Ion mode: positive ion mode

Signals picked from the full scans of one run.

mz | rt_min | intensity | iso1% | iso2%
184.130 | 14.12 | 3.4e5 | - | -
185.119 | 14.12 | 1.5e5 | - | -
187.131 | 14.12 | 9.2e4 | - | -
381.220 | 14.12 | 4.9e4 | - | -
235.057 | 14.12 | 4.6e4 | - | -
207.109 | 14.14 | 3.0e5 | - | -
219.083 | 14.14 | 2.0e5 | 8 | -
75.075 | 14.14 | 1.2e5 | - | -
138.106 | 14.14 | 1.1e5 | - | -
327.008 | 14.14 | 1.1e5 | - | -
237.081 | 14.14 | 5.9e4 | - | -
213.075 | 14.14 | 5.8e4 | - | -
371.212 | 14.14 | 4.6e4 | - | -
359.238 | 14.14 | 4.4e4 | - | -
185.134 | 14.17 | 1.2e5 | - | -
175.129 | 14.17 | 1.1e5 | - | -
248.123 | 14.17 | 5.9e4 | - | -
185.138 | 14.17 | 5.7e4 | - | -
186.134 | 14.17 | 5.3e4 | - | -
253.096 | 14.19 | 6.9e4 | - | -
386.206 | 14.19 | 5.9e4 | - | -
179.090 | 14.19 | 5.6e4 | - | -
124.041 | 14.19 | 4.5e4 | - | -
83.060 | 14.22 | 2.0e5 | - | -
185.136 | 14.22 | 1.4e5 | - | -
229.091 | 14.22 | 1.2e5 | - | -
238.115 | 14.22 | 9.6e4 | - | -
175.134 | 14.22 | 5.5e4 | - | -
97.991 | 14.22 | 5.1e4 | - | -
537.166 | 14.22 | 4.6e4 | - | -
331.002 | 14.22 | 4.4e4 | - | -
185.120 | 14.24 | 1.3e5 | - | -
185.193 | 14.27 | 7.4e4 | - | -
125.038 | 14.27 | 4.8e4 | - | -
129.139 | 14.29 | 2.6e5 | - | -
175.060 | 14.29 | 1.0e5 | - | -
185.063 | 14.29 | 5.1e4 | - | -
123.040 | 14.50 | 2.7e5 | - | -
104.071 | 14.50 | 1.8e5 | - | -
371.022 | 14.50 | 6.6e4 | - | -
